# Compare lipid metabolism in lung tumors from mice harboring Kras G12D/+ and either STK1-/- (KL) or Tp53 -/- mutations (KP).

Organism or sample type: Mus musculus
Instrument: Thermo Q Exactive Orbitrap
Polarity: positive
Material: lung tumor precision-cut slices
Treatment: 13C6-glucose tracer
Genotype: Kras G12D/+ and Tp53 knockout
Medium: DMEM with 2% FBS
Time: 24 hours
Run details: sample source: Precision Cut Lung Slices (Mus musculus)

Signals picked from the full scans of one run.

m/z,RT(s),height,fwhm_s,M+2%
791.598,712,1.7e7,6,-
1490.115,712,1.4e7,8,59
790.595,712,1.2e7,6,-
795.612,713,2.6e7,6,81
793.605,713,2.3e7,6,-
792.602,713,1.8e7,6,-
799.625,713,1.3e7,6,-
1478.110,713,7.7e6,7,48
765.592,713,1.7e7,7,-
1481.125,713,9.3e6,5,38
761.579,714,7.3e8,7,11
1543.141,714,7.7e7,6,41
1540.131,714,6.3e7,5,56
690.543,714,5.1e7,7,11
768.602,714,2.1e7,7,-
758.569,714,1.3e9,7,14
1519.141,714,7.0e7,6,43
1516.131,714,5.6e7,6,61
771.612,714,3.6e7,7,92
770.609,714,2.7e7,7,-
767.598,714,2.3e7,7,-
775.626,714,1.9e7,7,35
766.595,714,1.5e7,8,-
1525.095,714,1.1e7,6,-
769.605,715,3.2e7,7,-
1522.085,715,8.4e6,6,70
1501.095,715,1.8e7,5,-
1498.084,715,1.6e7,5,52
722.512,716,3.6e7,8,-
740.522,716,2.6e8,6,12
1477.092,716,8.4e6,5,-
716.522,717,1.7e8,6,11
743.532,717,9.1e7,6,10
719.532,717,4.8e7,6,10
832.584,717,2.2e7,5,19
835.595,717,1.0e7,6,-
1474.081,717,7.9e6,5,46
692.559,718,7.9e7,6,10
790.538,719,2.2e7,6,17
793.548,719,9.8e6,5,14
808.585,720,1.6e8,6,17
811.595,720,1.2e8,5,15
751.601,721,4.4e7,5,10
749.579,721,3.0e7,6,9
787.594,722,1.8e8,7,13
746.569,722,1.1e8,6,13
709.553,722,1.0e7,5,-
784.584,722,2.4e8,7,-
766.538,722,1.1e8,5,13
769.548,722,3.3e7,5,13
896.770,722,8.1e6,8,23
742.538,723,7.2e7,5,9
745.548,723,2.2e7,5,-
714.618,723,1.0e7,6,-
716.559,723,2.1e8,5,-
870.754,723,1.8e7,7,19
944.770,723,1.2e7,6,-
674.512,724,3.5e7,4,8
731.607,724,1.0e8,4,13
790.574,725,1.4e8,3,13
718.575,725,1.2e8,4,11
1450.121,725,9.7e6,5,-
538.519,725,2.9e7,5,8
1452.134,725,1.6e7,5,50
1521.156,725,1.6e7,5,47
1518.146,725,1.5e7,4,-
520.508,726,4.0e7,5,8
1524.131,726,1.1e7,5,-
756.550,726,1.0e7,9,-
751.625,727,4.0e7,7,67
743.598,727,3.5e7,8,-
734.569,727,2.7e9,8,12
745.605,727,5.1e7,8,-
746.608,727,4.8e7,8,-
757.645,727,2.8e7,7,-
741.591,727,2.6e7,7,-
755.639,727,2.3e7,7,-
763.665,727,1.9e7,7,48
737.578,728,7.4e8,8,11
1468.131,728,3.4e8,6,46
747.612,728,6.0e7,8,89
744.602,728,4.5e7,7,-
742.594,728,3.2e7,7,-
759.652,728,3.2e7,7,85
1482.089,729,3.0e7,5,-
1500.135,729,3.9e7,5,49
766.573,730,2.1e8,6,-
748.526,730,1.4e8,7,12
1526.146,730,8.1e6,10,-
772.584,730,9.6e6,6,-
1458.090,732,5.6e7,5,45
792.589,732,4.3e7,10,17
742.574,732,9.3e7,5,6
1472.048,732,1.1e7,4,60
1476.139,732,1.1e7,3,-
704.558,732,8.5e6,6,-
724.528,733,6.8e8,6,10
1448.048,733,4.2e7,4,45
753.553,733,8.6e6,9,25
706.574,734,1.0e7,6,12
1424.048,734,9.4e6,4,55
768.589,734,2.1e8,6,12
700.527,734,8.7e7,6,8
1497.157,734,3.6e7,7,40
1494.148,734,3.5e7,7,54
771.599,734,2.0e7,6,10
1505.164,734,1.0e7,7,74
1484.105,735,2.7e7,6,65
1528.164,735,1.4e7,5,50
1451.063,735,9.9e6,7,-
744.590,735,8.7e7,6,10
763.594,736,6.0e8,7,13
1523.173,736,5.1e7,6,48
1520.163,736,4.5e7,5,52
773.628,736,3.3e7,7,88
771.621,736,2.6e7,7,-
772.624,736,2.2e7,7,-
770.617,736,2.1e7,6,-
777.641,736,1.9e7,7,41
774.542,736,1.6e7,7,19
760.585,737,1.2e9,7,15
726.543,737,1.7e8,6,11
769.613,737,1.8e7,7,-
729.553,737,3.0e7,7,13
776.638,737,1.6e7,7,-
768.609,737,1.2e7,6,-
818.605,738,1.2e7,7,-
718.538,738,9.0e7,6,12
721.548,738,2.5e7,6,17
702.544,738,2.5e7,6,11
750.543,739,1.0e8,6,11
733.622,739,2.4e7,6,-
540.535,740,3.3e7,5,10
946.776,740,1.5e7,10,6
783.637,740,1.4e7,6,16
794.605,741,9.2e7,5,13
861.669,741,1.3e7,5,21
714.618,742,7.0e7,10,15
944.770,742,6.9e7,9,-
752.559,742,3.2e7,5,14
770.605,742,1.9e7,12,-
834.600,743,1.5e8,5,17
837.610,743,4.9e7,5,18
803.632,743,3.7e7,5,15
792.553,744,1.5e8,5,15
795.563,744,4.1e7,5,15
812.654,744,2.1e7,10,17
795.628,744,1.1e7,12,-
810.600,746,4.4e8,6,18
813.610,746,1.9e8,6,17
748.585,746,4.8e7,10,13
751.595,746,1.8e7,6,15
1596.194,746,1.1e7,6,57
1599.204,746,1.2e7,5,49
796.632,746,9.2e6,10,57
768.554,747,3.9e8,7,14
789.610,747,2.4e8,8,19
1528.169,747,1.8e7,5,54
721.582,747,1.1e7,3,20
1554.145,747,9.5e6,5,59
771.563,747,5.1e7,7,16
1536.099,747,1.2e7,5,56
786.600,748,4.9e8,8,20
809.653,748,6.0e7,9,-
1486.120,748,1.3e7,6,58
726.600,748,1.2e7,6,-
732.620,748,9.1e6,5,-
718.575,748,9.8e8,7,-
744.554,748,1.5e8,7,-
1504.168,748,2.9e7,6,56
747.563,748,2.8e7,7,-
728.607,748,1.4e7,7,97
724.593,748,8.5e6,5,-
1436.142,749,3.5e7,5,74
738.543,749,1.4e7,8,-
1512.097,749,7.8e6,5,-
746.560,750,1.9e7,7,-
676.527,750,3.5e7,6,8
720.589,751,5.7e8,7,-
1440.169,752,1.3e7,6,35
721.593,753,2.3e8,7,14
836.616,753,3.3e7,6,19
839.626,753,1.2e7,7,27
779.632,754,7.1e7,6,-
794.569,754,3.2e7,5,16
774.600,754,2.6e7,7,16
550.628,754,1.7e7,10,-
824.770,754,1.3e7,24,-
777.610,754,1.3e7,7,-
781.638,755,9.1e6,6,-
744.590,756,1.4e8,6,-
829.647,756,2.6e7,6,16
702.543,756,2.8e8,6,10
754.564,757,1.3e7,4,-
755.568,758,1.2e7,5,21
870.754,758,5.2e7,14,-
749.616,759,2.2e7,6,12
706.540,759,1.1e7,6,16
709.550,759,8.9e6,5,14
746.606,760,2.0e8,7,12
663.454,760,1.8e8,5,10
812.616,760,1.1e8,6,18
759.637,760,9.4e7,6,14
704.559,760,4.8e7,5,10
770.569,760,4.6e7,6,15
815.626,760,3.3e7,6,22
818.605,760,2.4e7,6,-
680.480,760,1.7e7,5,13
776.558,761,1.1e8,6,13
799.631,761,1.1e7,6,22
798.628,761,8.7e6,5,-
682.540,762,2.2e7,6,14
548.540,763,2.3e7,5,9
566.550,763,1.8e7,5,10
685.550,763,1.3e7,6,12
720.555,763,7.7e6,6,-
765.610,764,2.8e8,7,13
762.601,765,4.7e8,7,16
794.605,765,7.4e7,7,-
794.709,765,2.5e7,7,15
755.569,765,9.3e6,4,-
752.559,766,2.9e8,6,-
778.575,766,3.0e7,11,13
820.621,766,1.9e7,7,-
732.590,766,1.1e7,12,-
800.616,766,9.3e6,7,16
661.550,767,1.6e7,5,-
728.559,768,4.5e7,9,8
770.605,768,2.7e7,8,-
523.472,768,2.5e7,5,11
526.482,768,1.6e7,5,9
658.540,768,1.3e7,6,13
558.509,768,9.5e6,5,13
581.599,768,8.4e6,5,9
822.637,768,1.0e7,7,17
599.610,768,8.0e6,5,-
785.653,770,1.0e8,6,20
754.574,770,9.1e7,5,11
796.621,770,6.1e7,6,-
772.621,770,2.9e7,9,15
634.540,770,1.3e7,6,12
757.584,770,1.2e7,6,19
637.550,770,8.4e6,5,-
749.579,771,2.2e7,6,15
730.575,771,8.8e6,7,-
788.616,771,3.9e8,7,17
746.569,771,1.7e8,6,14
791.626,771,1.6e8,7,19
796.585,773,4.2e7,7,17
799.595,773,7.9e6,7,-
811.669,774,9.6e8,7,18
838.631,774,3.5e7,8,20
841.642,774,1.5e7,13,-
833.650,774,1.4e7,7,17
568.566,777,2.0e7,5,11
761.653,777,1.7e7,6,20
587.535,777,1.4e7,7,7
584.525,778,3.6e7,6,8
549.488,778,4.5e7,6,8
552.498,778,1.6e7,6,9
831.695,779,1.4e7,6,15
773.653,780,1.3e7,7,19
757.707,780,1.3e7,9,-
658.540,780,5.0e7,6,13
661.550,781,5.9e7,6,8
787.669,781,1.5e7,7,16
817.642,782,2.4e7,8,33
846.754,783,1.9e8,16,17
814.632,783,4.7e7,9,26
837.684,784,1.6e7,8,21
634.540,785,8.1e7,6,11
637.550,785,5.7e7,6,8
617.514,786,1.8e7,5,11
620.524,786,1.3e7,5,8
704.559,786,7.9e6,7,-
599.503,786,1.1e7,6,10
746.606,787,4.6e7,7,9
687.566,788,9.4e6,6,15
920.770,789,3.6e8,19,25
610.540,789,1.1e8,6,10
613.550,789,8.8e7,6,7
970.786,789,5.5e7,18,26
644.597,789,4.3e7,6,15
626.587,789,3.0e7,6,14
684.556,789,1.5e7,6,14
925.725,789,1.4e7,15,19
575.503,789,6.3e7,5,9
870.754,789,5.2e7,17,-
578.513,789,4.7e7,5,7
799.669,789,4.6e7,12,16
840.648,789,9.8e6,9,-
748.621,791,3.4e7,7,12
730.574,792,4.7e7,6,11
565.566,792,2.0e7,5,7
780.590,793,3.0e7,7,-
660.556,793,2.6e7,6,11
663.566,793,2.1e7,6,10
772.621,793,1.3e7,7,10
825.684,793,8.5e6,7,20
824.652,794,1.5e7,8,17
603.572,796,1.2e7,6,9
568.534,796,1.5e7,5,8
784.666,796,1.4e7,5,19
792.690,796,1.1e7,7,-
636.556,797,3.1e7,5,12
790.682,797,2.8e7,8,-
690.618,797,2.7e7,15,13
639.566,797,2.1e7,5,10
804.590,797,1.1e7,5,13
774.637,797,1.7e7,5,14
601.519,797,1.1e7,5,9
732.591,797,1.0e7,5,12
787.669,799,4.4e8,6,19
809.651,799,9.6e6,5,-
791.683,799,2.0e7,6,-
810.682,799,1.0e7,5,11
798.691,799,9.2e6,5,17
816.695,801,5.7e7,14,-
823.743,802,1.7e7,8,-
1626.361,802,1.8e7,6,71
813.684,803,1.3e9,10,17
822.739,803,3.3e7,8,-
835.666,804,2.9e7,13,15
790.632,805,1.0e7,8,17
627.641,807,2.1e7,5,10
609.630,807,1.8e7,5,8
586.540,809,7.2e7,6,11
589.550,809,5.7e7,6,8
566.553,809,8.0e6,5,-
551.503,810,1.5e8,6,10
554.513,810,1.1e8,5,8
817.697,810,2.9e7,16,49
564.547,810,8.0e6,6,-
824.652,811,1.0e7,7,17
816.647,811,1.5e7,9,21
602.587,813,2.0e7,6,18
620.597,814,2.5e7,6,21
899.779,814,2.2e7,18,-
896.770,815,5.1e8,18,21
839.700,815,9.1e7,7,20
900.801,815,2.4e7,23,21
901.725,815,1.4e7,22,26
642.545,817,3.7e7,5,8
625.519,817,9.4e6,5,-
612.556,818,3.9e7,6,12
615.566,818,3.2e7,7,9
596.597,818,8.4e6,5,17
628.602,818,1.7e8,6,13
789.684,818,5.1e7,7,24
646.613,819,2.2e8,7,14
577.519,819,4.0e7,6,11
580.529,819,3.0e7,6,8
668.595,819,1.3e7,6,15
815.699,822,1.9e8,7,20
851.789,822,5.8e7,25,7
842.663,822,1.0e7,15,23
801.684,822,1.2e8,7,16
858.754,822,1.0e7,18,20
850.785,823,1.0e8,25,-
686.571,823,1.7e7,6,15
601.519,824,3.5e7,6,5
618.545,824,7.5e7,6,7
644.561,825,5.9e7,6,10
627.534,825,1.6e7,10,11
655.603,825,2.1e7,6,-
666.639,826,1.6e7,6,12
827.700,827,2.1e7,14,15
662.571,830,5.4e7,6,11
665.581,830,1.3e7,6,12
645.545,830,9.9e6,6,13
892.679,830,9.2e6,8,18
996.801,830,8.8e6,17,-
946.785,832,1.3e8,21,22
740.676,832,1.1e7,9,-
924.801,832,3.8e7,17,21
620.561,832,3.6e7,5,8
603.534,832,3.2e7,7,-
868.680,832,1.0e7,8,25
638.572,833,3.2e7,7,12
877.724,834,2.7e7,13,18
641.581,834,2.0e7,7,10
606.544,834,9.5e6,8,13
874.776,836,1.4e8,15,-
648.629,836,5.2e7,6,14
634.613,836,8.5e6,11,15
872.770,838,7.1e8,15,-
593.598,838,1.3e7,5,10
834.754,839,1.9e7,14,-
818.714,839,9.5e7,10,-
812.698,839,5.8e7,6,15
820.720,839,3.6e7,10,-
800.707,839,2.6e7,5,39
822.730,839,2.6e7,6,62
794.687,839,1.7e7,5,16
840.699,839,9.2e6,6,32
803.701,840,9.9e6,6,18
646.577,840,8.7e6,5,14
631.603,841,1.4e7,6,9
596.566,843,1.3e7,6,9
844.732,843,8.3e6,7,18
